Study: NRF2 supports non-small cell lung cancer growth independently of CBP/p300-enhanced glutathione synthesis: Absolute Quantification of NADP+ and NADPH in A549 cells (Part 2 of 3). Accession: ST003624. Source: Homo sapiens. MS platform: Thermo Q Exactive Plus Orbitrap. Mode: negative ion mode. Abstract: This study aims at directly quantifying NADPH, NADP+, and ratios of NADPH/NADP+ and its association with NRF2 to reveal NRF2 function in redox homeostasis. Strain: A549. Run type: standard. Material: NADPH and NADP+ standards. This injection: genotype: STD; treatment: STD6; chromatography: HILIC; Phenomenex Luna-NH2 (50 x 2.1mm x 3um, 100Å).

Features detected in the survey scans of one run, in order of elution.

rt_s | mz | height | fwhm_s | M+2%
190 | 101.061 | 3.6e4 | 11 | -
190 | 113.025 | 3.5e4 | 11 | -
190 | 127.040 | 3.5e4 | 9 | -
190 | 217.034 | 2.9e4 | 13 | -
190 | 254.907 | 2.8e4 | 15 | -
190 | 147.030 | 6.6e5 | 4 | -
190 | 141.012 | 3.1e5 | 8 | -
190 | 159.066 | 2.4e5 | 7 | -
190 | 173.082 | 1.2e5 | 9 | -
190 | 87.045 | 1.0e5 | 10 | -
190 | 163.025 | 9.1e4 | 6 | -
190 | 61.021 | 7.9e4 | 5 | -
190 | 113.061 | 4.7e4 | 11 | -
190 | 203.056 | 4.5e4 | 11 | -
190 | 201.041 | 3.9e4 | 9 | -
190 | 347.003 | 3.5e4 | 8 | -
190 | 216.983 | 2.8e4 | 2 | -
190 | 187.098 | 1.9e5 | 8 | -
190 | 225.077 | 3.0e4 | 12 | -
191 | 71.014 | 8.8e5 | 4 | -
191 | 183.066 | 3.8e4 | 12 | -
191 | 213.041 | 3.3e4 | 10 | -
191 | 73.030 | 7.6e5 | 18 | -
191 | 115.077 | 1.3e5 | 4 | -
191 | 101.025 | 5.4e4 | 12 | -
191 | 99.009 | 5.3e4 | 8 | -
191 | 215.056 | 3.4e4 | 9 | -
191 | 172.096 | 6.5e4 | 8 | -
191 | 127.077 | 3.2e4 | 17 | -
192 | 85.030 | 8.9e5 | 5 | -
192 | 143.035 | 1.6e5 | 13 | -
192 | 172.966 | 7.8e4 | 3 | -
192 | 169.051 | 6.5e4 | 10 | -
192 | 227.056 | 3.7e4 | 10 | -
192 | 99.045 | 8.3e4 | 9 | -
192 | 185.046 | 5.9e4 | 13 | -
192 | 201.113 | 5.7e4 | 6 | -
192 | 197.046 | 4.0e4 | 11 | -
192 | 141.035 | 3.1e4 | 11 | -
193 | 76.970 | 3.4e5 | 9 | -
